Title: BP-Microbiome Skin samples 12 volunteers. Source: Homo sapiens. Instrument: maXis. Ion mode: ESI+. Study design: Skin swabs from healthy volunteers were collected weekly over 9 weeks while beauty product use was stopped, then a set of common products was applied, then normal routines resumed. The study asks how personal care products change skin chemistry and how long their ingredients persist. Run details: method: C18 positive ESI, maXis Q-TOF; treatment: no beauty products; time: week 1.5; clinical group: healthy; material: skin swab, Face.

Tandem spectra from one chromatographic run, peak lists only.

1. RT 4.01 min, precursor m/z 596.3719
m=89.0578 i=1000
m=221.1372 i=681
m=243.1610 i=595
m=417.1205 i=578
m=283.1609 i=569
m=307.1980 i=569
m=337.1050 i=560
m=463.1270 i=526
m=263.0942 i=509
m=337.1634 i=500
m=128.0804 i=466
m=279.1714 i=466
m=591.0435 i=466
m=385.1118 i=457
m=392.2015 i=457
m=544.2299 i=457
m=563.2642 i=448
m=324.0323 i=440

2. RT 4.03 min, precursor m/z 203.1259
m=203.1232 i=1000
m=151.1460 i=603
m=139.0814 i=540
m=187.0024 i=508
m=177.2009 i=405
m=181.0107 i=357
m=109.0967 i=317
m=125.1011 i=286
m=168.8003 i=278
m=175.0981 i=278
m=181.0428 i=254
m=171.1042 i=151
m=132.1232 i=48

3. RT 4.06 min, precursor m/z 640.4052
m=637.2183 i=1000
m=410.0617 i=614
m=177.1111 i=562
m=243.1503 i=562
m=604.7122 i=562
m=451.1877 i=553
m=395.0927 i=544
m=265.1717 i=535
m=497.2575 i=526
m=634.3844 i=518
m=425.1164 i=509
m=307.1528 i=465
m=365.1649 i=465
m=635.0756 i=465
m=221.1331 i=456
m=245.1538 i=456
m=463.7262 i=447
m=392.2685 i=430

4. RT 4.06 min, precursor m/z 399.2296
m=89.0615 i=1000
m=176.0756 i=1000
m=311.2848 i=1000
m=223.1303 i=985
m=127.0723 i=954
m=365.1877 i=954
m=117.0976 i=939
m=283.1114 i=939
m=382.6970 i=923
m=143.1099 i=892
m=149.0953 i=877
m=109.0616 i=846
m=183.0950 i=831
m=118.0850 i=815
m=173.0995 i=815
m=368.9201 i=815
m=187.1413 i=800
m=239.1310 i=769

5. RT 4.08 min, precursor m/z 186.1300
m=181.1242 i=1000
m=163.1124 i=850
m=162.0684 i=529
m=141.0626 i=436
m=182.1441 i=414
m=143.1123 i=400
m=164.1208 i=207

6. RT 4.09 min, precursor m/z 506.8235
m=133.0807 i=1000
m=177.1118 i=720
m=210.1635 i=644
m=465.2816 i=583
m=233.0890 i=545
m=265.1620 i=545
m=142.0892 i=538
m=256.1086 i=538
m=453.2394 i=515
m=208.1309 i=508
m=271.1682 i=500
m=307.0707 i=500
m=376.8704 i=492
m=223.1571 i=477
m=486.9078 i=477
m=128.0400 i=470
m=505.2091 i=470
m=498.5618 i=462

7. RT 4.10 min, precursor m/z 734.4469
m=734.4499 i=1000
m=215.1294 i=336
m=260.1618 i=329
m=303.1713 i=296
m=716.9154 i=289
m=323.1170 i=263
m=99.0448 i=249
m=348.2182 i=249
m=133.0848 i=245
m=185.1262 i=245
m=391.2377 i=220
m=216.1350 i=217
m=717.3972 i=217
m=203.1478 i=209
m=611.2021 i=209
m=195.9729 i=206
m=217.1049 i=206
m=329.1843 i=199

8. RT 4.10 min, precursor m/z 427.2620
m=427.2629 i=1000
m=99.0429 i=348
m=240.1651 i=326
m=166.0918 i=317
m=311.2252 i=299
m=140.0656 i=281
m=133.0903 i=271
m=333.1638 i=253
m=197.0793 i=240
m=273.1360 i=235
m=233.1527 i=231
m=258.9927 i=231
m=127.0746 i=226
m=288.8331 i=217
m=365.1915 i=217
m=219.1218 i=208
m=392.2568 i=208
m=409.2048 i=208

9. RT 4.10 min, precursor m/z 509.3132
m=246.1416 i=1000
m=124.0849 i=725
m=128.1187 i=688
m=168.1019 i=633
m=243.1499 i=605
m=431.1218 i=578
m=482.9198 i=550
m=217.0814 i=542
m=155.1042 i=532
m=203.1450 i=504
m=157.0887 i=495
m=305.1806 i=495
m=239.0880 i=486
m=265.1556 i=477
m=507.4700 i=468
m=507.2594 i=459
m=89.0597 i=449
m=135.1199 i=449

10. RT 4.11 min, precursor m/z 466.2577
m=431.2704 i=1000
m=252.0747 i=850
m=140.0750 i=788
m=289.1373 i=775
m=433.2047 i=775
m=387.1361 i=763
m=201.1382 i=738
m=229.1330 i=700
m=449.2769 i=700
m=247.1438 i=688
m=190.1174 i=600
m=217.1371 i=588
m=367.2101 i=588
m=123.0772 i=550
m=153.0881 i=538
m=349.1685 i=538
m=251.1350 i=500
m=370.2502 i=500

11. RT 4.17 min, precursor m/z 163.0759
m=105.0352 i=1000
m=163.0735 i=948
m=106.0352 i=277

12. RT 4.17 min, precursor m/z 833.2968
m=833.3049 i=1000
m=308.1082 i=354
m=365.1118 i=348
m=254.0829 i=343
m=335.1589 i=343
m=385.1237 i=343
m=298.3362 i=332
m=118.0418 i=298
m=219.1218 i=298
m=757.2611 i=293
m=697.3772 i=282
m=213.1250 i=271
m=363.1468 i=271
m=387.1433 i=271
m=391.2220 i=271
m=193.0810 i=265
m=831.2800 i=260
m=263.1298 i=254

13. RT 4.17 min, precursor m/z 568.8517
m=133.0835 i=1000
m=567.2890 i=761
m=177.0556 i=684
m=271.1715 i=684
m=183.0762 i=641
m=221.1452 i=598
m=90.0605 i=564
m=231.1446 i=539
m=566.3070 i=530
m=107.0694 i=521
m=558.8664 i=521
m=177.1218 i=504
m=243.1481 i=487
m=538.2825 i=479
m=164.1019 i=470
m=322.1921 i=470
m=134.0866 i=461
m=140.0656 i=461

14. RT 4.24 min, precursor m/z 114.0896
m=114.0888 i=1000
m=114.0247 i=165
m=114.1118 i=146

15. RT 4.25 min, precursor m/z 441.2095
m=441.2054 i=1000
m=271.8366 i=384
m=439.2128 i=347
m=362.8060 i=329
m=241.0594 i=297
m=439.1003 i=288
m=221.1276 i=283
m=125.0568 i=265
m=165.0891 i=265
m=321.1404 i=256
m=201.1101 i=251
m=231.1265 i=247
m=90.0625 i=237
m=173.1467 i=237
m=205.1191 i=228
m=234.9167 i=215
m=184.0729 i=205
m=227.0794 i=205

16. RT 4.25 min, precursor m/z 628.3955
m=133.0876 i=1000
m=177.1099 i=855
m=265.1668 i=840
m=278.1628 i=725
m=625.2997 i=664
m=361.7239 i=626
m=270.8509 i=611
m=295.0696 i=565
m=350.2245 i=550
m=433.2711 i=542
m=273.6949 i=527
m=87.0543 i=519
m=190.1147 i=519
m=436.2597 i=519
m=199.1163 i=504
m=168.1091 i=496
m=177.0672 i=481
m=593.3275 i=481

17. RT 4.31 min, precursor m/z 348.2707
m=173.1172 i=1000
m=155.1057 i=560
m=195.1405 i=400
m=311.2184 i=388
m=278.2169 i=324
m=191.1468 i=276
m=165.1223 i=268
m=109.1115 i=264
m=296.2369 i=264
m=151.1023 i=256
m=242.1378 i=256
m=95.0887 i=248
m=145.1195 i=240
m=221.1453 i=236
m=175.1089 i=232
m=281.9521 i=232
m=149.1415 i=220
m=174.1199 i=212

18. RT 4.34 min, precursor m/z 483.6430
m=102.0670 i=1000
m=177.1119 i=806
m=133.0834 i=778
m=89.0690 i=583
m=195.1111 i=576
m=272.8961 i=569
m=80.0578 i=542
m=371.7281 i=514
m=221.1322 i=479
m=124.0782 i=472
m=479.6792 i=465
m=111.0700 i=458
m=336.2260 i=458
m=239.1248 i=444
m=199.0713 i=431
m=249.1636 i=431
m=421.9661 i=424
m=166.0815 i=403

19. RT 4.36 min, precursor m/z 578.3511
m=89.0597 i=1000
m=177.1118 i=863
m=133.0856 i=822
m=191.7794 i=514
m=237.1340 i=514
m=407.1446 i=493
m=102.0730 i=486
m=87.0432 i=473
m=164.1046 i=445
m=340.2186 i=445
m=155.0966 i=404
m=448.1780 i=397
m=403.2390 i=390
m=573.9447 i=390
m=273.1065 i=370
m=196.0843 i=363
m=405.1935 i=363
m=441.3527 i=363

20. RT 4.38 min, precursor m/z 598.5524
m=89.0577 i=1000
m=221.1355 i=965
m=574.4694 i=831
m=133.0856 i=683
m=168.1073 i=627
m=102.0771 i=613
m=232.1464 i=599
m=393.2582 i=591
m=285.8489 i=578
m=174.0217 i=570
m=269.9262 i=570
m=378.2384 i=528
m=304.6916 i=514
m=146.0901 i=500
m=349.2360 i=500
m=164.1099 i=493
m=184.0785 i=493
m=178.1130 i=486

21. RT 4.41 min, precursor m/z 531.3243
m=133.0858 i=1000
m=177.1114 i=835
m=102.0682 i=577
m=186.1236 i=545
m=146.0986 i=533
m=221.1409 i=490
m=89.0606 i=482
m=146.0948 i=467
m=471.1871 i=369
m=309.1966 i=329
m=124.0791 i=314
m=207.1429 i=298
m=102.0228 i=290
m=168.1004 i=290
m=91.0481 i=282
m=166.0894 i=282
m=164.1085 i=267
m=377.2260 i=267

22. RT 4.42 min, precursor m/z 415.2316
m=415.2373 i=1000
m=313.1504 i=369
m=97.1014 i=365
m=335.2138 i=342
m=301.1036 i=329
m=227.1303 i=315
m=168.0731 i=306
m=313.0519 i=302
m=193.1060 i=275
m=203.1373 i=261
m=153.0882 i=252
m=98.1035 i=248
m=397.2328 i=248
m=399.2611 i=248
m=195.0952 i=243
m=361.2478 i=221
m=179.0692 i=216
m=175.0985 i=207

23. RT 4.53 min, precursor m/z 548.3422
m=133.0848 i=1000
m=102.0673 i=637
m=177.1104 i=597
m=131.0683 i=399
m=199.1237 i=383
m=169.1107 i=363
m=178.1181 i=320
m=373.4436 i=294
m=125.0835 i=274
m=365.2373 i=261
m=307.1879 i=257
m=286.1838 i=254
m=357.7235 i=248
m=534.0111 i=248
m=339.7091 i=244
m=80.0546 i=241
m=265.1710 i=241
m=146.0962 i=238

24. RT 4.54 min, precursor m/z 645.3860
m=177.1125 i=1000
m=102.0664 i=813
m=133.0818 i=566
m=221.1348 i=443
m=134.0867 i=375
m=339.9583 i=353
m=168.1043 i=323
m=306.9544 i=315
m=428.8424 i=302
m=300.7034 i=289
m=497.7899 i=289
m=156.0974 i=281
m=131.0630 i=272
m=641.4090 i=272
m=89.0610 i=268
m=95.0558 i=260
m=201.1242 i=255
m=117.0904 i=251

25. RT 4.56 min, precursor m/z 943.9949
m=943.9941 i=1000
m=145.0667 i=428
m=463.1573 i=374
m=489.1608 i=363
m=210.0828 i=341
m=659.2485 i=341
m=369.7302 i=308
m=355.2011 i=302
m=816.2911 i=297
m=355.0551 i=291
m=895.8514 i=291
m=231.1204 i=286
m=340.2552 i=286
m=637.2971 i=286
m=165.0916 i=269
m=331.1169 i=264
m=941.9604 i=264
m=217.1078 i=258

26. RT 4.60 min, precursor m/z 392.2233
m=359.1834 i=1000
m=95.0809 i=605
m=257.1913 i=532
m=219.1717 i=514
m=278.1791 i=514
m=291.1834 i=514
m=390.2668 i=459
m=149.0151 i=449
m=366.1835 i=431
m=178.0834 i=385
m=231.1263 i=376
m=255.9367 i=376
m=167.0615 i=367
m=243.1254 i=367
m=327.2321 i=367
m=309.1803 i=349
m=93.0717 i=339
m=136.0689 i=339

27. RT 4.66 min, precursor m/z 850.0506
m=808.0103 i=1000
m=227.9219 i=552
m=522.2833 i=536
m=451.9312 i=496
m=215.1088 i=448
m=399.1971 i=448
m=89.0559 i=432
m=191.1165 i=432
m=344.9429 i=432
m=696.0233 i=416
m=745.7730 i=416
m=181.1072 i=408
m=346.1032 i=408
m=565.5928 i=408
m=419.0392 i=384
m=595.1008 i=376
m=299.9419 i=368
m=439.0251 i=368

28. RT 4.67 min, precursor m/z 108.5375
m=98.5104 i=1000
m=87.0057 i=564
m=97.5116 i=500
m=90.9570 i=355
m=98.0089 i=186
m=100.2514 i=48

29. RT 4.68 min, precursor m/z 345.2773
m=345.2784 i=1000
m=311.2407 i=583
m=226.2134 i=504
m=149.0954 i=465
m=305.1217 i=457
m=191.1083 i=441
m=227.2139 i=441
m=107.0798 i=417
m=209.1185 i=386
m=293.2168 i=378
m=99.0785 i=354
m=278.8927 i=299
m=260.9706 i=283
m=291.1895 i=283
m=309.2226 i=283
m=192.9347 i=252
m=260.8775 i=252
m=322.0567 i=213

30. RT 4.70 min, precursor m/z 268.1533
m=268.1554 i=1000
m=177.0493 i=974
m=178.0490 i=526
m=207.1655 i=483
m=188.1490 i=466
m=254.0070 i=431
m=111.1120 i=379
m=115.0672 i=328
m=171.0603 i=293
m=93.0699 i=284
m=250.9335 i=284
m=252.2137 i=276
m=213.0728 i=267
m=236.2043 i=52

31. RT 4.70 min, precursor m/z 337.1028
m=161.0956 i=1000
m=150.0947 i=948
m=318.2435 i=896
m=144.0247 i=845
m=234.9350 i=810
m=318.9248 i=810
m=222.0745 i=793
m=275.1901 i=793
m=298.8894 i=690
m=320.2843 i=672
m=242.1409 i=552
m=297.1014 i=552
m=162.9885 i=500
m=335.2609 i=465
m=277.2054 i=345
m=333.7738 i=327
m=125.0924 i=259
m=221.2251 i=103

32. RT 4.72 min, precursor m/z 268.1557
m=177.0556 i=1000
m=268.1562 i=951
m=123.0772 i=686
m=239.1432 i=676
m=247.0874 i=657
m=186.1473 i=637
m=213.1144 i=608
m=251.2024 i=608
m=213.0711 i=549
m=233.1891 i=549
m=215.1758 i=500
m=199.1105 i=480
m=245.9731 i=461
m=227.0583 i=392
m=109.1051 i=382
m=228.9524 i=225

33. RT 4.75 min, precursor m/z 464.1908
m=230.1450 i=1000
m=459.1054 i=786
m=149.0660 i=738
m=229.1298 i=643
m=241.1455 i=595
m=254.1714 i=571
m=297.7559 i=571
m=94.0331 i=548
m=135.0805 i=548
m=270.1704 i=548
m=381.2242 i=536
m=384.8230 i=536
m=335.2168 i=500
m=293.2484 i=476
m=460.2776 i=476
m=462.2886 i=476
m=141.0837 i=440
m=395.2346 i=428

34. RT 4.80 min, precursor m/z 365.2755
m=262.2188 i=1000
m=365.2706 i=909
m=202.1122 i=673
m=241.2416 i=673
m=177.0901 i=563
m=350.2914 i=545
m=274.8472 i=482
m=363.2946 i=455
m=149.0226 i=446
m=336.8936 i=436
m=349.2101 i=436
m=183.1732 i=418
m=126.0525 i=409
m=280.1690 i=409
m=329.2133 i=400
m=134.9975 i=373
m=240.2310 i=373
m=268.1161 i=373

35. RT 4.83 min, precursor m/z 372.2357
m=165.0914 i=1000
m=121.1199 i=639
m=257.0702 i=611
m=125.0967 i=602
m=209.1156 i=583
m=123.1190 i=537
m=370.2997 i=500
m=323.0953 i=491
m=169.1260 i=472
m=356.2169 i=472
m=291.1960 i=463
m=294.1787 i=454
m=354.9761 i=444
m=159.1158 i=435
m=212.1305 i=435
m=306.0145 i=435
m=139.0697 i=417
m=311.1813 i=417

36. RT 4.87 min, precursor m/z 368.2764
m=350.2667 i=1000
m=219.1305 i=562
m=368.2753 i=553
m=129.0519 i=518
m=91.0517 i=482
m=237.1460 i=474
m=95.0847 i=456
m=181.9534 i=456
m=193.0808 i=438
m=105.0323 i=430
m=172.0991 i=421
m=260.1231 i=421
m=351.2788 i=412
m=304.1636 i=404
m=366.1364 i=377
m=339.2288 i=333
m=183.1353 i=324
m=308.9635 i=316

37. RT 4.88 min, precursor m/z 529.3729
m=199.1300 i=1000
m=251.1537 i=819
m=176.1203 i=771
m=187.0705 i=723
m=260.1070 i=723
m=527.3470 i=723
m=258.1071 i=699
m=289.2012 i=699
m=511.3237 i=651
m=140.0843 i=627
m=268.9432 i=627
m=399.2643 i=627
m=245.1661 i=603
m=295.1887 i=603
m=165.1348 i=579
m=232.1004 i=566
m=237.0725 i=566
m=458.9011 i=566

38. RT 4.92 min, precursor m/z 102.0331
m=79.0154 i=1000
m=88.0242 i=763
m=100.0306 i=700
m=97.0253 i=225
m=99.9133 i=213

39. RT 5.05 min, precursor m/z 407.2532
m=407.2510 i=1000
m=389.2393 i=255
m=251.1384 i=190
m=123.1170 i=185
m=211.1042 i=174
m=289.1814 i=174
m=366.8615 i=174
m=121.0408 i=165
m=149.1318 i=157
m=152.1157 i=157
m=192.0274 i=151
m=335.2174 i=143
m=325.0928 i=137
m=327.2434 i=134
m=249.1325 i=132
m=325.2111 i=132
m=405.2125 i=129
m=152.8595 i=126

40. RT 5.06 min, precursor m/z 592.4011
m=245.1354 i=1000
m=97.1018 i=708
m=125.0972 i=628
m=387.1924 i=611
m=227.1180 i=575
m=89.0616 i=566
m=558.8057 i=566
m=522.3442 i=558
m=171.1046 i=522
m=559.3228 i=522
m=399.2411 i=478
m=571.3237 i=469
m=215.1382 i=460
m=512.2780 i=451
m=189.1102 i=442
m=366.1422 i=442
m=501.1890 i=442
m=325.1931 i=434

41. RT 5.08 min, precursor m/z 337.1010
m=337.0974 i=1000
m=319.3013 i=473
m=335.2173 i=473
m=114.0990 i=419
m=236.1707 i=406
m=278.8994 i=358
m=158.9606 i=318
m=185.1155 i=318
m=139.0746 i=311
m=147.1164 i=291
m=226.1518 i=284
m=284.2232 i=277
m=300.1900 i=209
m=291.0301 i=203
m=319.2267 i=189
m=241.0965 i=95

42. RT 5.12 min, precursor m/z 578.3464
m=543.3167 i=1000
m=301.9178 i=806
m=91.1049 i=704
m=561.3279 i=704
m=283.0913 i=629
m=374.2236 i=611
m=227.1332 i=574
m=355.2347 i=574
m=173.1047 i=565
m=351.2220 i=546
m=479.1220 i=546
m=298.1404 i=519
m=355.2047 i=500
m=373.2359 i=500
m=189.1097 i=481
m=240.1311 i=481
m=555.3939 i=481
m=257.1021 i=472

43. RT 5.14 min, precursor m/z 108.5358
m=98.5090 i=1000
m=87.0023 i=688
m=99.0151 i=652
m=97.5136 i=581
m=98.5646 i=205
m=98.6081 i=196
m=100.2116 i=107
m=102.7206 i=89

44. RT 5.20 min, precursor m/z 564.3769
m=171.1001 i=1000
m=433.2253 i=771
m=359.2315 i=679
m=561.3599 i=670
m=306.1989 i=624
m=109.0595 i=550
m=369.2383 i=550
m=189.1127 i=532
m=467.1960 i=523
m=175.1299 i=504
m=443.2505 i=504
m=340.9265 i=486
m=359.2451 i=486
m=251.1287 i=477
m=453.2804 i=477
m=166.0661 i=459
m=217.1460 i=459
m=528.3432 i=459

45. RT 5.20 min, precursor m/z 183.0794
m=159.9701 i=1000
m=183.0767 i=531
m=113.9567 i=442
m=105.0293 i=425
m=156.1328 i=416
m=163.9059 i=363
m=172.0367 i=327

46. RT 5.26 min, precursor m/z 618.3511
m=583.3126 i=1000
m=227.1281 i=693
m=583.3496 i=606
m=87.0488 i=540
m=205.1262 i=511
m=229.1482 i=511
m=601.3979 i=503
m=315.1269 i=489
m=181.1288 i=482
m=393.2104 i=467
m=95.0829 i=460
m=414.2128 i=453
m=179.1437 i=431
m=315.1940 i=423
m=161.0199 i=416
m=573.1816 i=409
m=395.1839 i=387
m=616.4628 i=387

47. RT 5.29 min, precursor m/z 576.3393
m=369.2271 i=1000
m=227.1311 i=948
m=85.0737 i=687
m=189.1183 i=548
m=172.1124 i=530
m=387.2290 i=530
m=171.1067 i=522
m=233.0800 i=504
m=369.2731 i=496
m=177.0670 i=487
m=125.0969 i=478
m=215.1265 i=478
m=293.0379 i=478
m=226.9507 i=469
m=333.1568 i=469
m=297.1838 i=461
m=416.2274 i=461
m=373.2401 i=452

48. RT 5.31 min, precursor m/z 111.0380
m=97.0312 i=1000
m=99.0171 i=721
m=88.0178 i=500
m=102.8819 i=206

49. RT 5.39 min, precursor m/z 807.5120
m=393.3062 i=1000
m=437.1865 i=620
m=335.3003 i=490
m=290.2497 i=439
m=137.1028 i=321
m=394.3074 i=291
m=398.2720 i=287
m=516.3077 i=274
m=438.1964 i=266
m=457.8500 i=266
m=395.3257 i=253
m=291.2503 i=245
m=530.2685 i=240
m=128.9503 i=232
m=438.2379 i=232
m=494.1414 i=228
m=715.5105 i=228
m=422.0885 i=224

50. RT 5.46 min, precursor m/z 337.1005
m=337.0996 i=1000
m=335.2198 i=652
m=320.1685 i=461
m=187.1468 i=454
m=149.0613 i=404
m=276.1703 i=383
m=259.1624 i=354
m=221.1571 i=347
m=335.2499 i=347
m=80.9461 i=326
m=321.2116 i=319
m=277.1888 i=312
m=270.8934 i=305
m=335.1116 i=305
m=256.0610 i=284
m=111.0826 i=277
m=250.1846 i=262
m=109.1010 i=241

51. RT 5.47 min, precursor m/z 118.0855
m=118.0865 i=1000
m=117.9685 i=425
m=117.0741 i=301

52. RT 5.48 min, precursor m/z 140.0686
m=140.0712 i=1000
m=120.9818 i=915
m=84.9582 i=449
m=82.0229 i=415

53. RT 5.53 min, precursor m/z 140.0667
m=140.0665 i=1000
m=102.9691 i=255
m=113.9588 i=167

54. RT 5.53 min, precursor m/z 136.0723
m=136.0733 i=1000
m=136.1037 i=358

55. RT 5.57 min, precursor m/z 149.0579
m=149.0595 i=1000
m=105.0324 i=316
m=105.0567 i=72
m=119.8368 i=60
m=106.0350 i=55

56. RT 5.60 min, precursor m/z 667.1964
m=353.0738 i=1000
m=151.1511 i=322
m=133.0848 i=314
m=337.1147 i=306
m=354.0824 i=295
m=353.1226 i=267
m=271.1977 i=213
m=193.0727 i=205
m=356.0740 i=202
m=473.2615 i=198
m=445.2870 i=194
m=273.1886 i=186
m=123.1125 i=182
m=569.0258 i=178
m=377.0981 i=171
m=664.4496 i=171
m=303.2008 i=163
m=213.1308 i=159

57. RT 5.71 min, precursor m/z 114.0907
m=114.0894 i=1000
m=100.0066 i=217
m=97.0801 i=154

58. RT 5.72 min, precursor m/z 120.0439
m=84.9607 i=1000
m=102.9686 i=906
m=81.9598 i=188

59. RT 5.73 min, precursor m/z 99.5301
m=88.0252 i=1000
m=88.0028 i=415
m=83.0486 i=398
m=88.3407 i=146

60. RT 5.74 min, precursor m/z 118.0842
m=118.0851 i=1000
m=100.9852 i=184
m=113.5051 i=123
m=77.0032 i=114
m=115.3253 i=56
